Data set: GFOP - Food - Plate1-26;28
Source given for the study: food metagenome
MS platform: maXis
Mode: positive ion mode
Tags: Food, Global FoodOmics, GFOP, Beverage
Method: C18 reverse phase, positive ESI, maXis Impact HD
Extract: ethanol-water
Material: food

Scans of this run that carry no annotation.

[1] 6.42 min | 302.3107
strong (>30%): 302.3091
medium (5-30%): 284.2977 88.0783 106.0904
weak (<5%): 258.2825

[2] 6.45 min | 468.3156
strong (>30%): 184.0759
medium (5-30%): 104.1092 468.3163 285.2450 185.0757 125.0007
weak (<5%): 450.3040 258.1143 86.0965 95.0882

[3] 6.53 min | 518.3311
strong (>30%): 184.0759
medium (5-30%): 104.1090 518.3308 185.0794 125.0019
weak (<5%): 500.3205 86.0996 258.1157

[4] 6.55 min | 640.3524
strong (>30%): 337.2798
medium (5-30%): 477.2718 338.2833 188.0948 478.2762 220.0396
weak (<5%): 151.1160 479.2755

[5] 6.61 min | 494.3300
strong (>30%): 184.0760
medium (5-30%): 104.1091 494.3318 185.0775 125.0001 311.2632
weak (<5%): 258.1114 86.0995 184.0418 476.3185 105.1134 312.2820 195.0055

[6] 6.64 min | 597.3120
strong (>30%): 337.2797
medium (5-30%): 338.2825 155.0114 263.2414
weak (<5%): 261.0425 135.1204 95.0862 335.0806 133.1031 98.9852 264.2430 245.2337 317.0698 121.1040

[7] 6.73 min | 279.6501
strong (>30%): 184.0751 125.0007
medium (5-30%): 172.9560 240.1037 216.9830 154.9426 149.0263 181.0296 136.9275 190.9679 104.1110 198.9704 147.0458 210.9717

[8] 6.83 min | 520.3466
strong (>30%): 184.0759
medium (5-30%): 520.3461 104.1084 125.0014 185.0783
weak (<5%): 502.3359 337.2779 86.0983 258.1140

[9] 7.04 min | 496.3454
strong (>30%): 184.0755
medium (5-30%): 104.1086 496.3448 125.0024 185.0784
weak (<5%): 313.2783 86.0979 478.3340 258.1122 479.3358

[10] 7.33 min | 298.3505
strong (>30%): 298.3500
medium (5-30%): 186.2255 158.1926
weak (<5%): 159.1964

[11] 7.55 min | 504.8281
strong (>30%): 121.0653 495.2718 177.1142 291.2369 247.2070

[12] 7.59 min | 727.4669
strong (>30%): 727.4662
weak (<5%): 724.5156 291.2334 133.0847 292.2343

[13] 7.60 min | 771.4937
strong (>30%): 771.4944
weak (<5%): 768.5494

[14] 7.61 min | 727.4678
strong (>30%): 727.4667
weak (<5%): 724.5147 248.2099

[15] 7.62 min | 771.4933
strong (>30%): 771.4935
weak (<5%): 133.0877 177.1137 768.5468

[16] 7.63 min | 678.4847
strong (>30%): 133.0871 291.2348 247.2077 678.4882 177.1141 661.4551 89.0616
medium (5-30%): 292.2377 248.2112 662.4606 335.2612 165.0902 147.0829 121.0666

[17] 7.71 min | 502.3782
strong (>30%): 247.2111 291.2352 121.0672 359.2101 133.0884 89.0618 165.0930 177.1111 147.0789 209.1205
medium (5-30%): 135.0819

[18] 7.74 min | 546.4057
strong (>30%): 291.2328 121.0657 133.0872 247.2086 89.0600 403.2388 149.0955 529.3765
medium (5-30%): 147.0845 165.0912 292.2354

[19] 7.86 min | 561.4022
strong (>30%): 561.4011
weak (<5%): 282.2802 310.3144 261.2281 133.0810

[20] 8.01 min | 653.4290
strong (>30%): 184.0752
medium (5-30%): 653.4271 185.0782 650.4252 651.4273
weak (<5%): 309.2821 650.0578 124.9973 650.7164

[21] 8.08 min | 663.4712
strong (>30%): 663.4692
medium (5-30%): 309.2824 365.1046
weak (<5%): 177.1165 133.0804

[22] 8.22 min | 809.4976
strong (>30%): 809.4911 309.2815
medium (5-30%): 806.9800 807.4881 806.4656 133.0874

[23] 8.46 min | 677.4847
strong (>30%): 677.4835
medium (5-30%): 184.0744

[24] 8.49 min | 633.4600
strong (>30%): 633.4586

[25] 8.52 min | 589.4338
strong (>30%): 589.4328
medium (5-30%): 587.5530 558.0192
weak (<5%): 586.0493

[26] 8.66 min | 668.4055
strong (>30%): 668.4049
medium (5-30%): 309.2766 622.0377 310.2863

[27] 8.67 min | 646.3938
strong (>30%): 646.3926
medium (5-30%): 309.2811
weak (<5%): 310.2833 643.3906

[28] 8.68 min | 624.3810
strong (>30%): 622.0313
medium (5-30%): 540.0079
weak (<5%): 477.9917 558.0191 624.3796 475.9962

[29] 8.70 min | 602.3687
strong (>30%): 602.3667
medium (5-30%): 309.2809 310.2853
weak (<5%): 365.1013 599.3461 311.2895

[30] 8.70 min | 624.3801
strong (>30%): 622.0314
medium (5-30%): 540.0079
weak (<5%): 477.9906 558.0189 475.9956 393.9725

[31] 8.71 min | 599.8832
strong (>30%): 309.2805
medium (5-30%): 310.2848 365.1151 133.0878

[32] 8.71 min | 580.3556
strong (>30%): 580.3541
medium (5-30%): 309.2802
weak (<5%): 133.0891 310.2836 577.3522

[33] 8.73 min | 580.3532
strong (>30%): 580.3534
medium (5-30%): 309.2807
weak (<5%): 310.2844 577.3477

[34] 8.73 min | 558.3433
strong (>30%): 558.3414
medium (5-30%): 309.2808 310.2828
weak (<5%): 555.8397 555.3333 133.0842

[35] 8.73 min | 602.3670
strong (>30%): 602.3640 309.2807
medium (5-30%): 365.1078

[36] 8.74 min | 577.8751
strong (>30%): 309.2794
medium (5-30%): 310.2809

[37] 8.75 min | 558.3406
strong (>30%): 558.3397
medium (5-30%): 309.2802
weak (<5%): 310.2855 555.3307 265.2481

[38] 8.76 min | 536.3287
strong (>30%): 536.3278
medium (5-30%): 309.2812
weak (<5%): 310.2841 365.1086 133.0864 121.0998

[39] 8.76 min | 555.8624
strong (>30%): 309.2821
medium (5-30%): 310.2869

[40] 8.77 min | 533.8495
strong (>30%): 309.2826
medium (5-30%): 310.2851

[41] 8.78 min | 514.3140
strong (>30%): 514.3146
medium (5-30%): 309.2813 310.2836
weak (<5%): 511.2986

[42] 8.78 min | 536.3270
strong (>30%): 536.3273 309.2812
medium (5-30%): 310.2862 282.2867 365.1075

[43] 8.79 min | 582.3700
strong (>30%): 582.3693
medium (5-30%): 309.2795 580.3553 558.0224 310.2843 580.8546

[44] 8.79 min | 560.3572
strong (>30%): 560.3557
medium (5-30%): 309.2789 558.3367
weak (<5%): 558.8408 310.2836 89.0593 133.0870 419.2234 557.3489

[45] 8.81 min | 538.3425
strong (>30%): 538.3424
medium (5-30%): 309.2817 310.2838
weak (<5%): 536.3301 365.1072 536.8287 535.3315 497.2855 133.0862

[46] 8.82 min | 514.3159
strong (>30%): 309.2809
medium (5-30%): 310.2826 514.3098 149.1309

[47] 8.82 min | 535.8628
strong (>30%): 309.2831
medium (5-30%): 310.2872

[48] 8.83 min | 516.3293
strong (>30%): 516.3306
medium (5-30%): 309.2790 310.2859 513.3209
weak (<5%): 514.3035

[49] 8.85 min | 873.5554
strong (>30%): 873.5615
weak (<5%): 687.6323 310.2847

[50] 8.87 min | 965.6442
strong (>30%): 965.6414
medium (5-30%): 961.6186
weak (<5%): 309.2786 310.2832 365.1085

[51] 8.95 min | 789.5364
strong (>30%): 789.5360
weak (<5%): 309.2811 184.0738 310.2860 365.1060 786.5101 664.6334 785.5134 133.0843

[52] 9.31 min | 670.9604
strong (>30%): 670.9528
medium (5-30%): 365.0988 667.3998

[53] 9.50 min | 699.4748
strong (>30%): 699.4788
medium (5-30%): 577.5198 575.5048 365.1061 573.4902 576.5145 601.5215
weak (<5%): 155.0123 203.0529

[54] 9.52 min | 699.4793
strong (>30%): 699.4783
medium (5-30%): 577.5169 575.5031 365.1103
weak (<5%): 576.5061 573.4869 148.9958 574.4950 239.2360 313.1939

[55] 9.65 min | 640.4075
strong (>30%): 640.4119
medium (5-30%): 617.4158 391.3066 87.0456 617.9130

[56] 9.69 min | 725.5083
strong (>30%): 599.5028 148.9972 601.5195 603.5360 725.5011 597.4773 600.5051 337.2798 723.4824 596.4847
medium (5-30%): 602.5203 365.1067 723.6141 443.2570

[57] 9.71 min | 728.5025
strong (>30%): 728.4993
medium (5-30%): 603.5339 601.5234 599.5023 604.5447 602.5182 600.5111
weak (<5%): 149.0000 725.5078 365.1049 263.2398 339.2948 726.4985 337.2788

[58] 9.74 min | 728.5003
strong (>30%): 728.4979
medium (5-30%): 603.5355 601.5228 599.5037 148.9994 600.5087 365.1089 602.5259
weak (<5%): 604.5426 183.0428 725.5145 577.5159 337.2701 578.5130

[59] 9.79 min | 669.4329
strong (>30%): 669.4319
medium (5-30%): 667.4114 365.1079 646.4277 573.4889 575.5084

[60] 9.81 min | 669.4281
strong (>30%): 669.4319
medium (5-30%): 646.4275 667.4041 646.9293
weak (<5%): 667.7820

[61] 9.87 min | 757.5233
strong (>30%): 757.5190
medium (5-30%): 184.0734 755.4629
weak (<5%): 365.1052 629.5543 636.5936

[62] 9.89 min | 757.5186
strong (>30%): 757.5197
medium (5-30%): 184.0737
weak (<5%): 755.4410 365.1012 636.5876 447.2897 373.2727 629.5222 244.1697 563.3820

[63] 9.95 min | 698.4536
strong (>30%): 698.4531
medium (5-30%): 575.5060 183.0435 576.5092 365.1047 577.5239 675.9589 573.4788 263.2379 87.0456 675.4244 602.5237 695.4670 239.2376

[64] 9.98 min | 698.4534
strong (>30%): 698.4534
medium (5-30%): 575.5036 365.1105 576.5051 577.5201 573.4898 675.4515
weak (<5%): 675.9519 597.4901 574.4913 263.2383 601.5288 602.5096 313.2749

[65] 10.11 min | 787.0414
strong (>30%): 787.0430
medium (5-30%): 184.0737 785.5401
weak (<5%): 117.0913 664.6344 447.2970 660.6088 599.5062 662.6180 505.3407 784.5934 659.5931 658.5676

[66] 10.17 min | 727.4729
strong (>30%): 727.4721 148.9982 603.5334 601.5182 599.5056 600.5077
medium (5-30%): 602.5200 604.5421 183.0435 725.5096 724.5045 598.4945 577.5168 337.2761

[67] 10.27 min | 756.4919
strong (>30%): 756.4934
medium (5-30%): 184.0732
weak (<5%): 87.0429 733.9941 734.4973 629.5291 203.1291 373.2780 575.5105 313.2751 317.2448 649.4060 365.1126 707.4521

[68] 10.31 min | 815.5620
strong (>30%): 815.5612
weak (<5%): 365.1100 686.6328 737.5087 687.6309 680.4639 337.1021 692.6663 688.6336 447.2922 157.1043 340.3575 621.4197 284.8124

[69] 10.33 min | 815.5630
strong (>30%): 815.5620
weak (<5%): 687.6304 686.6052 505.3350 337.1036 331.2097 685.6132 688.6334 284.8128 796.5481 448.2966

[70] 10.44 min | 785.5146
strong (>30%): 785.5157
medium (5-30%): 762.5156 184.0730
weak (<5%): 599.5014 365.1115 602.5286 417.2469 657.5770 475.2922 284.8125 601.5225 115.0751 649.4189 603.5485

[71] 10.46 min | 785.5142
strong (>30%): 785.5146
medium (5-30%): 762.5119
weak (<5%): 184.0744 763.0159 599.4991 603.5400 764.0330 601.5172 591.3762 763.5049 365.1011 475.3012 87.0449

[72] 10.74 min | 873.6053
strong (>30%): 873.6028
weak (<5%): 679.4645 365.1057 505.3372 563.3788 447.2959 175.1350 366.1129 621.4180 186.1261 796.5453 448.2997 853.5933

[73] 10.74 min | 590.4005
strong (>30%): 590.3997
medium (5-30%): 587.5516 365.1046 588.5522 438.2961

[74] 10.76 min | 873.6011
strong (>30%): 873.6031
medium (5-30%): 365.1101
weak (<5%): 117.0901 505.3325 447.2922 737.5123 366.1063 621.4182 186.1227 679.4641 448.2980

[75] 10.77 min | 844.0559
strong (>30%): 844.0604
weak (<5%): 87.0438 649.4106 417.2410 365.1085 841.5750 148.9966 533.3253 699.6283 591.3704 821.0245 707.4413

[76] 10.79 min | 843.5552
strong (>30%): 843.5561
weak (<5%): 649.4184 475.2900 821.0655 533.3369 591.3763 365.1049 765.5135 707.4517 417.2443 841.0903 200.1220

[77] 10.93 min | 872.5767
strong (>30%): 872.5774
medium (5-30%): 365.1062
weak (<5%): 823.5377 649.4147 870.6011 765.5074 850.0791 849.5675 417.2334 475.2959 200.1206 533.3377 707.4597 87.0462

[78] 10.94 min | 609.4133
strong (>30%): 609.4114
medium (5-30%): 607.5231 310.3118 257.2490 563.3812 275.2597
weak (<5%): 282.3150

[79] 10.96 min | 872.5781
strong (>30%): 872.5781
weak (<5%): 417.2472 365.1067 475.2870 533.3289 823.5486 707.4556 200.1231 366.1071 157.1243 87.0440 649.4168 870.5970 650.4091

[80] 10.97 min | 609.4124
strong (>30%): 609.4141
medium (5-30%): 257.2495 607.5291 365.1028
weak (<5%): 310.3112 607.3754

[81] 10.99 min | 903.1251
strong (>30%): 903.1264
weak (<5%): 901.6071 447.2984 737.4973 157.1270 365.1040 505.3190 175.1364 679.4570 390.2572

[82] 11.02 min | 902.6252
strong (>30%): 902.6254
weak (<5%): 563.3693 117.0928 175.1368 447.2928 505.3427 679.4584 737.5000 389.2490

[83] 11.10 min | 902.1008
strong (>30%): 902.0997
weak (<5%): 200.1233 649.4210 475.2892 533.3400 765.4977 707.4666 899.6181 591.3778 824.5429 823.5319 99.0804 899.1037 878.5935

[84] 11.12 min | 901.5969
strong (>30%): 901.5990
weak (<5%): 899.6212 707.4544 200.1239 591.3772 649.4163 417.2495 475.2810 899.1102 881.5798 533.3362 229.1391 765.4989

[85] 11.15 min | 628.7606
strong (>30%): 628.7598
medium (5-30%): 625.3735 447.2971
weak (<5%): 365.1050 513.2535

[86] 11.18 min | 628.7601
strong (>30%): 628.7589
weak (<5%): 365.1100 496.8243 625.3005 625.4095 585.5336 525.3589 626.3143

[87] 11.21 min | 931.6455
strong (>30%): 931.6443
weak (<5%): 186.1268 365.1050 215.1468 563.3693 795.5596 117.0885 679.4670 621.4246 447.2957

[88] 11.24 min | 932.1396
strong (>30%): 932.1461 930.6199
weak (<5%): 175.1348 621.4193 177.1206 563.3754 215.1472 365.1092 389.2553 795.5420 505.3397

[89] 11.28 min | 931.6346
strong (>30%): 931.6370
weak (<5%): 365.1073 765.4993 475.2947 117.0906 928.6328 417.2435 766.5261 707.4660 157.1225 649.4166 907.6199 533.3211 87.0454

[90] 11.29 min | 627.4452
strong (>30%): 624.0358
medium (5-30%): 625.0314 624.3900 625.3746 625.3110 542.0156 612.7374 365.1116 479.9911

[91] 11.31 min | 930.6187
strong (>30%): 930.6174
weak (<5%): 533.3248 765.4916 928.1456 417.2440 707.4598 649.4203 591.3840 365.1100 99.0776 823.5394 475.2841
